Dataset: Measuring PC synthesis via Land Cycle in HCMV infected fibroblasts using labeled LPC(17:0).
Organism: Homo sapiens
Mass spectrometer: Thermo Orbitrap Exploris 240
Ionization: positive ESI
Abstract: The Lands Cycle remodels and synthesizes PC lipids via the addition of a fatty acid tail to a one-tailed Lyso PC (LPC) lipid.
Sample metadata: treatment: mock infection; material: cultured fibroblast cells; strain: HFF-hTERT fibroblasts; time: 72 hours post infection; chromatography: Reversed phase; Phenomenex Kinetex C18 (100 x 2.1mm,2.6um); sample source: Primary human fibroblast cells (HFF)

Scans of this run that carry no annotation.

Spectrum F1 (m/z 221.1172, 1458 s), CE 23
79.0067	5
90.9768	18
122.0197	5
202.0776	23
203.0845	5
221.1172	100

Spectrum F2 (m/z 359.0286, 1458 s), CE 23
56.0592	22
60.8957	19
117.9979	24
140.9730	20
202.0781	100
231.0802	22

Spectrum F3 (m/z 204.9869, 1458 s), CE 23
88.9783	27
202.0780	68
204.9871	100

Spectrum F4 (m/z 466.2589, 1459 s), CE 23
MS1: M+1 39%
62.0429	19
73.0051	19
135.0121	18
140.0479	17
145.9177	20
202.0780	100
214.9499	19
228.9613	23
330.8154	19
342.8148	19
423.1002	18
433.0692	18

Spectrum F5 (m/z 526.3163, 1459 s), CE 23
88.9783	17
94.9641	19
163.1360	21
201.9298	16
202.0675	16
202.0776	100
211.2422	16
302.1004	22

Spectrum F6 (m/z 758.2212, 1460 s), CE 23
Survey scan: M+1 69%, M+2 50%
149.0453	14
167.0554	12
221.0840	13
225.0430	14
228.9646	6
239.0949	17
277.2211	6
281.0510	35
299.0616	100
313.1137	6
325.0641	6
341.0180	7
355.0697	53
359.0290	39
415.0363	48
429.0880	52
503.1076	59
758.2203	8

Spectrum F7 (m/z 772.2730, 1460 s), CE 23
132.0176	92
227.9030	80
259.9857	78
260.1740	85
326.8078	99
369.7730	84
486.0860	85
523.0049	91
609.2501	100
615.1808	95

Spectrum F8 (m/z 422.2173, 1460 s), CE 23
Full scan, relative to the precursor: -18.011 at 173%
50.6344	97
72.4749	100
74.2573	94
75.5394	87
79.5435	97
150.8240	84
154.1360	90
156.4433	94
267.1833	98
275.5141	94

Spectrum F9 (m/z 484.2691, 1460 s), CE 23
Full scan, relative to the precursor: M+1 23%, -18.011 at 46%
53.0364	30
58.9458	32
79.0024	28
80.0234	28
91.8785	29
133.0248	31
228.9576	56
228.9721	73
319.3777	28
476.1769	32
484.2741	100

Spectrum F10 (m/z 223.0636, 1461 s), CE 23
61.9247	18
111.1309	19
111.9323	18
137.8708	17
148.9775	21
223.0637	100

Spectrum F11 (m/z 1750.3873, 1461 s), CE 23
210.2816	71
222.5221	71
224.8595	81
248.9687	88
333.8267	84
419.0378	70
837.0579	93
1141.9543	100
1432.4495	80
1517.8412	95

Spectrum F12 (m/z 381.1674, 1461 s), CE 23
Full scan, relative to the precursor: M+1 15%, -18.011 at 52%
54.0731	6
60.0484	5
77.0322	6
143.8723	6
228.9660	39
240.8583	6
381.1670	100

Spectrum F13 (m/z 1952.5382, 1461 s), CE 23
180.0768	56
180.4071	52
202.9738	60
221.1835	66
228.9600	100
228.9731	77
271.6266	54
290.6478	50
425.8782	51
515.0410	49
727.7509	56
954.6753	63
990.3508	58

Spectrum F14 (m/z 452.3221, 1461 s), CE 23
52.0157	77
88.9779	90
203.0534	82
258.2087	85
281.0845	100
281.8348	80
359.8226	77
445.3410	74

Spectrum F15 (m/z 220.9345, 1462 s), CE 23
90.9768	100
110.9934	22
124.1244	22

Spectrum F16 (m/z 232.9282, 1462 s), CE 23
52.4137	98
109.8801	100
163.3251	100

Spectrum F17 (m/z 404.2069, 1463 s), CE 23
121.8725	47
202.0893	100
228.9667	86
251.0564	46
398.2682	57

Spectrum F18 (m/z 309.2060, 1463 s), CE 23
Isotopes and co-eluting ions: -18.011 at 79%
51.3665	47
56.2187	44
59.2952	48
79.5493	53
133.9676	45
184.4420	49
199.3714	50
202.0892	100

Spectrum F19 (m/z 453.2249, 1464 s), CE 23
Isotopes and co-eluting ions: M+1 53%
76.9867	25
90.0407	22
91.8728	25
120.0767	27
202.0658	46
228.9674	35
453.2235	100

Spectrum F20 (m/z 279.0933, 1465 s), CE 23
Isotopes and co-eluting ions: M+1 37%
89.1185	4
93.9181	5
210.1281	5
218.1542	5
228.9586	6
246.0186	5
279.0929	100

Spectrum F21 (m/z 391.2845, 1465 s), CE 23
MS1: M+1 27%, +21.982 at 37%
228.9650	100
233.7846	86
242.1377	74
306.9330	76
319.1513	69

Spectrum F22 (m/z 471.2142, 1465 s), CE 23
108.9664	18
123.9462	18
164.1323	17
202.0893	39
402.8192	17
471.2121	100

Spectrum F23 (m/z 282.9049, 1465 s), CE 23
52.2152	41
63.6227	42
72.8723	43
80.2242	45
93.4724	44
97.3264	48
202.0892	100
238.9672	53

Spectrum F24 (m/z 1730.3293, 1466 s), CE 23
162.6776	56
202.0893	100
225.3776	55
228.9696	62
329.7487	53
533.2612	60
990.2773	68
1210.0806	58
1279.1395	52
1296.2296	57
1542.8010	57
1543.0681	73

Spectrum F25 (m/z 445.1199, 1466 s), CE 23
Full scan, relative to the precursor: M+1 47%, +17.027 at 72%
106.9434	49
359.0281	100
394.0210	49
419.2256	60

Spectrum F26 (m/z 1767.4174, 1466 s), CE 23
151.7242	74
203.3129	100
252.4839	77
259.0444	70
385.8969	85
595.1472	80
823.2405	88
884.5262	80

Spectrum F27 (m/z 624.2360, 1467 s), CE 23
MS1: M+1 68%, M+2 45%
105.9721	61
109.0460	61
202.0893	100
368.8183	73
486.2099	66
564.0746	65

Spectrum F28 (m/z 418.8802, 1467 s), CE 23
51.7018	89
57.3143	81
69.9404	81
72.1474	91
73.4975	76
74.3042	85
85.0754	82
362.6185	100

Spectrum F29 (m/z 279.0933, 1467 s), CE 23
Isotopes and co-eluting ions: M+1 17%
121.8707	86
132.1256	92
217.0453	87
228.9598	79
263.8520	100

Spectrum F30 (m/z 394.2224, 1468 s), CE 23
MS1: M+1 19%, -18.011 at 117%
62.9441	54
93.0691	55
197.9173	54
202.0893	100

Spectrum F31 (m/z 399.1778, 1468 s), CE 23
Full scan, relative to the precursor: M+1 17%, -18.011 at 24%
57.8967	2
68.0658	2
88.9781	3
96.0746	2
139.1298	3
228.9624	3
399.1775	100

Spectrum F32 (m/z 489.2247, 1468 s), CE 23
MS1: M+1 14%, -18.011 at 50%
68.0462	5
84.9571	5
92.1118	5
107.8763	5
169.1226	5
200.9156	6
211.2554	5
225.8351	5
228.9661	30
281.0916	5
283.1347	5
418.9949	7
472.1478	5
489.2242	100

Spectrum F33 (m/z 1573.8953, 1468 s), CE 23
155.0405	77
235.1473	72
268.8120	89
344.0073	88
344.3026	84
435.2256	81
479.5871	80
718.3218	90
726.2021	100
801.2366	85
980.7718	82
989.9401	83

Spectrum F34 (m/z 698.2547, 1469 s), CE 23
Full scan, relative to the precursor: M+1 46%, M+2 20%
122.9046	75
149.9801	77
160.8778	68
173.9219	81
221.0863	87
262.0715	83
323.0617	69
369.1236	100
451.3862	74
523.0585	72

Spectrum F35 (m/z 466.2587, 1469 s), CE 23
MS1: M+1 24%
55.3008	81
60.9345	93
95.4365	85
108.4930	84
144.4649	83
155.9160	100
196.5259	81
217.2983	99
403.6347	85

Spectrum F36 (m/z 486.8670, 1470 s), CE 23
97.0816	59
119.1305	53
128.1288	60
202.0894	90
217.1506	52
228.9661	100
281.2179	54
289.1896	56
337.6601	60
383.2351	54
385.2342	55

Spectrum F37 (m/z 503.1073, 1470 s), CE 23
54.0784	32
58.0517	31
175.0164	33
195.9568	33
228.9726	35
281.0519	50
299.0622	82
415.0369	100

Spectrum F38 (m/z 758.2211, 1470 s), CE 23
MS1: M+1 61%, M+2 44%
149.0451	7
167.0558	8
202.0891	9
221.0849	9
225.0431	10
228.9648	7
239.0943	9
281.0510	31
295.1044	7
299.0618	100
341.0190	6
355.0696	33
359.0286	42
415.0360	39
429.0885	54
464.0907	5
503.1073	43
587.1654	5

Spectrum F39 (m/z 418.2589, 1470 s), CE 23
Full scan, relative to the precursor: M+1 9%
62.9577	95
73.9348	86
79.0511	100
86.8825	78
255.1147	81
338.7292	90
368.4154	81

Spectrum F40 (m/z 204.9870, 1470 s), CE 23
88.9784	22
178.7826	12
204.9869	100

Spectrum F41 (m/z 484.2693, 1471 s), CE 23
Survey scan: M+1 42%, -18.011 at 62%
55.9538	31
228.9633	41
416.8786	28
484.2755	100

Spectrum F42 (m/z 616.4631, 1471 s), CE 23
93.0817	42
142.9310	40
228.9603	100
228.9737	50
231.2019	38
320.6579	44
525.9550	40
539.8876	40
573.7696	44

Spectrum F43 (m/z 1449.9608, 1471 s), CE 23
202.0659	100
228.9656	67
414.2298	61
435.2964	64
461.9673	64
502.4090	57
718.0550	62
764.2635	65
1232.3180	64

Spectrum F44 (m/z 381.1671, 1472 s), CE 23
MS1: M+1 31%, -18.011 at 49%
67.9958	6
88.9783	6
115.0608	6
151.1213	5
208.0247	6
228.9676	10
268.2274	5
274.0777	6
381.1673	100

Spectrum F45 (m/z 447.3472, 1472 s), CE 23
86.9025	24
134.9954	25
202.0893	42
228.9716	100
344.3557	21
387.8058	25
442.8867	21

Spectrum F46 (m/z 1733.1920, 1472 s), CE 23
446.9359	81
618.1565	100
695.8723	91
1271.9479	84

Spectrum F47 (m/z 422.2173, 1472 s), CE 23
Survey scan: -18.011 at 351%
61.9909	79
97.1018	100
214.9550	77
337.9041	91
341.2942	79

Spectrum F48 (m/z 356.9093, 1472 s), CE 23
67.0992	18
88.0299	18
104.9746	19
117.0124	18
202.0775	100
202.2259	17
216.7922	18
287.0060	26

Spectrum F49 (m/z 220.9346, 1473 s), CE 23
74.0409	22
90.9768	95
163.0573	20
202.0777	100
203.0834	25
203.1613	22

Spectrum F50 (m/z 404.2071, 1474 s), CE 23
54.9576	16
202.0776	100
204.0543	17
246.1519	20
318.3613	18

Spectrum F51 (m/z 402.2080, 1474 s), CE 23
202.0779	100
228.9684	21
378.3421	18
382.6964	16

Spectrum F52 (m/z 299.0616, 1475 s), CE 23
81.1014	18
123.9451	19
202.0778	100
225.1278	38
228.9709	88
251.7363	17
299.0645	19

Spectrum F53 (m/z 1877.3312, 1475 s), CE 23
202.0774	100
209.5768	15
212.6405	16
237.2113	15
333.1333	17
641.0206	20
751.6140	17
799.8351	19
1146.3490	17

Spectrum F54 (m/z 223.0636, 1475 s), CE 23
63.9354	22
73.0262	22
128.0653	21
183.1639	24
213.8222	23
223.0638	100

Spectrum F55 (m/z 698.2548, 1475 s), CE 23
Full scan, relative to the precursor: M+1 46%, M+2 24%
77.2654	24
82.1880	23
90.3380	31
99.3029	24
109.4045	24
119.2650	25
157.3418	24
159.6790	28
228.9709	100
273.1244	25
430.3938	27

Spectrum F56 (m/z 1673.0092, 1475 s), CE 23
161.2402	70
234.0773	69
402.6527	75
433.6367	82
598.3434	79
634.0586	100
1420.5942	75

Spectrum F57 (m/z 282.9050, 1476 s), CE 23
51.0436	48
56.9072	65
102.9072	52
111.9964	46
202.0658	100

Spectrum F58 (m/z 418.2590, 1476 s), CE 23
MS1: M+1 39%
194.9183	83
238.9530	100
387.2071	73
387.7806	84

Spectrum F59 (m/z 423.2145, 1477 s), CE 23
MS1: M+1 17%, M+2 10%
100.0337	7
171.8628	8
203.8715	7
228.9678	9
248.9750	6
396.3112	7
423.2135	100

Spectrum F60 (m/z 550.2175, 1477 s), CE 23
85.0390	55
228.9599	100
228.9717	67
245.1560	60
